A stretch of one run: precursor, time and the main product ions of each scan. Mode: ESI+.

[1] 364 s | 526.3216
341.307 (999)
88.041 (212)
421.274 (185)
526.320 (129)
494.080 (117)
509.992 (117)
135.120 (105)
354.146 (102)
521.832 (102)
432.989 (99)
155.007 (90)
280.304 (87)
292.204 (84)
519.256 (84)
136.063 (81)
315.004 (81)
351.367 (78)
363.769 (78)
197.131 (75)
342.288 (75)
415.175 (75)
308.299 (72)

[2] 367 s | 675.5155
184.074 (999)
185.077 (119)
86.099 (51)
124.998 (49)
353.212 (30)
673.522 (30)
166.059 (27)
325.294 (27)
575.790 (27)
593.697 (26)
673.569 (25)
325.218 (23)
263.051 (22)
264.262 (22)
81.005 (21)
98.055 (21)
182.033 (21)
376.969 (21)
254.918 (21)
544.868 (21)
672.957 (21)

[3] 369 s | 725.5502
725.559 (999)
361.273 (686)
184.073 (541)
542.489 (388)
666.479 (255)
583.515 (203)
667.489 (197)
364.264 (171)
540.482 (156)
723.521 (153)
146.984 (139)
266.290 (139)
187.145 (130)
464.047 (130)
331.276 (125)
723.555 (122)
365.273 (113)
97.065 (104)
543.501 (104)
83.075 (101)
627.253 (101)
86.095 (96)

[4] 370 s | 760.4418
184.072 (999)
264.272 (721)
274.091 (500)
292.106 (464)
366.130 (259)
265.271 (178)
204.088 (165)
186.078 (146)
168.067 (132)
275.094 (122)
520.492 (113)
205.088 (111)
350.164 (111)
757.572 (105)
138.054 (100)
162.949 (95)
401.727 (92)
362.766 (89)
366.097 (81)
520.541 (81)
159.079 (78)
756.548 (78)

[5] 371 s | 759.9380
184.072 (999)
264.269 (472)
274.092 (432)
186.077 (255)
292.103 (227)
282.282 (210)
168.066 (202)
185.076 (202)
265.272 (190)
138.051 (185)
366.122 (177)
520.511 (160)
505.512 (132)
151.039 (122)
252.259 (95)
204.082 (85)
477.773 (85)
667.477 (82)
675.416 (82)
215.069 (80)
495.307 (80)
284.890 (75)

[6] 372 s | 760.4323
184.072 (999)
264.267 (538)
138.055 (480)
274.090 (287)
757.554 (232)
520.514 (216)
214.083 (188)
366.137 (156)
125.000 (154)
168.067 (154)
623.498 (154)
204.086 (143)
197.050 (141)
521.509 (141)
292.102 (125)
252.265 (107)
169.068 (104)
186.071 (102)
126.051 (99)
417.739 (94)
121.029 (86)
265.266 (83)

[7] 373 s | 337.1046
337.105 (999)
232.032 (25)
319.852 (23)
104.106 (21)
133.101 (21)
319.984 (21)
83.084 (20)
112.037 (19)
335.221 (17)
184.075 (16)
211.113 (16)

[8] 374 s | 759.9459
184.074 (999)
204.087 (403)
274.087 (374)
756.552 (351)
366.140 (319)
138.056 (300)
264.271 (236)
168.072 (193)
367.141 (189)
186.075 (160)
292.101 (142)
757.549 (115)
452.265 (107)
214.088 (97)
282.282 (97)
520.519 (84)
657.225 (84)
220.982 (82)
283.279 (80)
185.079 (74)
146.983 (68)
256.083 (68)

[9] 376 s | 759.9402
184.073 (999)
264.268 (360)
274.091 (353)
168.067 (229)
138.052 (156)
756.568 (150)
185.081 (122)
214.079 (106)
139.056 (101)
265.269 (79)
204.083 (77)
292.101 (74)
502.496 (71)
179.039 (68)
366.132 (68)
757.558 (68)
186.075 (63)
575.506 (62)
293.105 (60)
95.050 (57)
623.356 (55)
86.103 (52)

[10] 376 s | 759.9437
184.074 (999)
274.090 (601)
264.269 (436)
204.090 (400)
366.139 (381)
756.566 (325)
757.566 (300)
292.106 (213)
520.508 (154)
214.083 (136)
265.272 (132)
138.054 (129)
186.074 (129)
124.995 (109)
167.034 (107)
623.499 (104)
144.067 (98)
538.520 (98)
365.834 (84)
534.032 (82)
121.030 (79)
185.073 (77)

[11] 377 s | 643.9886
184.071 (999)
611.807 (868)
282.275 (815)
169.020 (789)
86.102 (762)
371.266 (762)
186.114 (736)
474.819 (736)
640.391 (710)
228.016 (684)
634.905 (684)
635.311 (658)
307.137 (631)
423.311 (631)
422.335 (605)
511.828 (605)
521.272 (605)
366.152 (579)
479.275 (579)
240.951 (552)
525.884 (552)
598.639 (552)

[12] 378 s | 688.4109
184.073 (999)
264.279 (76)
104.108 (69)
177.059 (69)
549.505 (62)
186.090 (59)
125.002 (56)
519.257 (55)
185.075 (48)
230.031 (48)
256.119 (48)
547.485 (48)
647.991 (46)
394.173 (43)
688.409 (43)
459.191 (42)
557.269 (41)
684.453 (39)
521.254 (38)
537.251 (38)
633.406 (36)
675.943 (36)

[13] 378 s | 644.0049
644.007 (999)
184.077 (128)
289.009 (128)
517.242 (118)
212.958 (115)
296.192 (115)
635.599 (106)
362.067 (96)
181.092 (93)
504.482 (93)
586.287 (93)
441.093 (86)
549.874 (86)
581.059 (86)
219.023 (83)
503.260 (83)
637.319 (83)
253.105 (77)
527.380 (77)
552.126 (77)
598.764 (77)
184.021 (74)

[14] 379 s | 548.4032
376.396 (999)
184.077 (510)
377.394 (393)
222.138 (361)
281.032 (361)
182.968 (340)
465.040 (340)
502.182 (340)
503.761 (319)
392.994 (308)
409.765 (308)
383.016 (297)
208.009 (287)
499.796 (287)
86.100 (276)
159.103 (266)
396.397 (266)
545.418 (266)
190.966 (255)
497.191 (255)
184.054 (244)
186.140 (244)

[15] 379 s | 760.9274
184.073 (999)
264.269 (354)
274.086 (341)
366.138 (337)
168.065 (208)
138.055 (178)
185.075 (176)
520.506 (169)
204.088 (159)
197.045 (142)
757.558 (122)
126.054 (90)
208.055 (88)
145.051 (82)
203.903 (75)
427.235 (71)
504.522 (71)
701.598 (69)
758.546 (69)
292.096 (67)
502.488 (67)
109.026 (66)

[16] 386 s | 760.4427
184.073 (999)
274.092 (548)
138.057 (290)
264.270 (253)
252.267 (249)
757.552 (214)
204.086 (168)
168.066 (147)
292.102 (137)
240.954 (127)
520.492 (92)
366.140 (90)
186.075 (80)
275.096 (80)
185.079 (76)
756.565 (76)
751.429 (74)
671.926 (71)
144.071 (69)
197.049 (69)
369.660 (67)
256.049 (65)

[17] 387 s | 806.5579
184.073 (999)
806.563 (152)
561.299 (100)
655.366 (95)
725.580 (82)
184.036 (77)
612.332 (75)
244.027 (70)
140.068 (68)
581.999 (66)
179.035 (64)
802.915 (64)
166.991 (61)
314.285 (61)
677.792 (59)
121.104 (57)
434.775 (57)
465.231 (57)
470.186 (57)
526.249 (57)
476.234 (54)
420.210 (52)

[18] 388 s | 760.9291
184.074 (999)
264.266 (714)
138.057 (412)
366.138 (395)
204.085 (378)
274.091 (339)
292.105 (339)
520.511 (292)
282.280 (234)
168.075 (192)
521.508 (173)
252.269 (171)
186.076 (168)
214.078 (166)
758.552 (134)
185.071 (110)
183.819 (105)
275.099 (105)
121.028 (102)
529.200 (100)
214.059 (83)
539.541 (83)

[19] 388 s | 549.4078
376.394 (999)
401.226 (612)
500.344 (512)
546.305 (487)
363.296 (462)
154.999 (437)
120.090 (400)
198.969 (400)
476.340 (400)
208.933 (387)
509.343 (387)
235.988 (375)
485.364 (375)
385.007 (362)
500.719 (362)
541.406 (362)
278.127 (350)
95.088 (337)
166.086 (337)
382.661 (337)
528.708 (337)
460.257 (325)

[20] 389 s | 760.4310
184.073 (999)
274.090 (573)
264.267 (546)
168.066 (328)
366.136 (323)
292.104 (311)
204.091 (244)
520.516 (207)
521.520 (179)
138.053 (178)
657.244 (178)
275.093 (171)
757.562 (142)
682.563 (133)
756.539 (122)
126.056 (118)
454.156 (118)
151.038 (114)
623.490 (97)
121.029 (92)
214.089 (84)
252.272 (84)

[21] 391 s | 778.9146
184.074 (999)
264.271 (117)
392.290 (115)
633.859 (100)
520.506 (82)
463.245 (76)
418.204 (74)
97.104 (72)
158.966 (68)
448.254 (68)
506.360 (66)
666.485 (66)
124.984 (64)
505.773 (64)
554.781 (64)
185.078 (62)
444.227 (62)
633.360 (60)
401.238 (58)
454.764 (58)
353.977 (56)
680.327 (56)

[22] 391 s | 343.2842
184.074 (999)
264.268 (640)
256.258 (162)
341.273 (160)
265.278 (147)
85.103 (140)
105.031 (135)
185.078 (125)
226.906 (88)
77.005 (86)
86.100 (86)
296.139 (86)
278.995 (79)
105.076 (76)
283.269 (71)
327.234 (71)
264.232 (64)
87.102 (61)
341.227 (61)
125.004 (59)
143.020 (59)
193.036 (59)

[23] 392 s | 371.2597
362.257 (999)
198.969 (881)
247.933 (548)
245.936 (509)
180.959 (490)
258.041 (392)
239.146 (353)
369.013 (353)
264.268 (333)
369.353 (333)
184.072 (323)
149.008 (313)
208.163 (294)
329.767 (294)
356.327 (294)
86.094 (284)
318.003 (284)
226.934 (274)
288.939 (274)
337.117 (274)
348.009 (264)
95.081 (255)

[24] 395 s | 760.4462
184.074 (999)
274.093 (931)
264.268 (769)
366.138 (539)
204.087 (508)
138.055 (378)
520.512 (362)
292.103 (273)
657.241 (259)
757.554 (255)
168.066 (240)
252.269 (222)
167.034 (218)
758.560 (175)
186.076 (154)
275.096 (154)
282.277 (154)
185.079 (152)
756.561 (144)
265.270 (142)
538.519 (136)
725.546 (132)

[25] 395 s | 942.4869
264.270 (999)
204.088 (501)
186.073 (390)
274.095 (371)
168.068 (352)
292.105 (266)
366.145 (235)
520.515 (225)
657.227 (206)
138.056 (178)
528.189 (178)
725.562 (174)
265.271 (168)
658.242 (155)
844.620 (155)
167.036 (136)
367.127 (136)
521.524 (127)
121.032 (117)
604.606 (117)
689.801 (117)
863.623 (117)

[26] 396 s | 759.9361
184.075 (999)
264.268 (364)
366.139 (291)
274.094 (280)
138.055 (270)
168.068 (185)
520.514 (153)
292.103 (151)
204.089 (140)
756.549 (128)
282.283 (124)
757.550 (91)
275.097 (74)
265.276 (72)
126.055 (71)
521.515 (63)
205.091 (62)
252.272 (54)
125.000 (47)
167.031 (43)
185.074 (41)
657.245 (41)

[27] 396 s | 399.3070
399.306 (999)
379.763 (155)
389.267 (147)
351.665 (134)
82.030 (124)
379.307 (107)
397.262 (107)
184.074 (104)
370.265 (101)
322.066 (99)
278.137 (96)
379.246 (94)
224.122 (89)
377.023 (89)
188.050 (86)
393.982 (81)
366.237 (79)
371.739 (79)
247.130 (76)
357.005 (76)
389.751 (76)
81.069 (74)

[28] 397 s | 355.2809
355.283 (999)
184.074 (325)
265.271 (93)
312.034 (72)
322.699 (61)
174.955 (59)
322.663 (57)
263.072 (55)
353.262 (55)
274.156 (53)
162.992 (49)
159.023 (46)
264.258 (46)
331.311 (46)
179.041 (44)
183.094 (40)
328.195 (40)
83.069 (38)
247.311 (38)
86.095 (36)
336.210 (36)
95.087 (34)

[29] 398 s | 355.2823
355.282 (999)
184.074 (394)
313.293 (169)
265.248 (130)
265.269 (122)
86.104 (103)
185.071 (103)
236.245 (87)
112.080 (85)
162.952 (79)
95.020 (71)
75.025 (69)
225.133 (69)
353.270 (69)
353.307 (69)
139.076 (63)
282.279 (63)
131.093 (61)
189.023 (58)
266.876 (58)
211.977 (55)
333.942 (55)

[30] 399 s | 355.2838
355.280 (999)
184.074 (436)
264.268 (147)
338.337 (127)
348.240 (119)
265.282 (107)
125.002 (100)
240.242 (82)
351.292 (70)
187.080 (66)
167.138 (64)
294.288 (64)
307.016 (56)
331.299 (52)
333.311 (46)
110.070 (44)
84.074 (42)
308.901 (40)
329.204 (36)
353.290 (36)
213.091 (34)
280.100 (34)

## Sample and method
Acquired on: impact
Sample: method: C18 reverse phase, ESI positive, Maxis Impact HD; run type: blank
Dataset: Malawi Legume Study
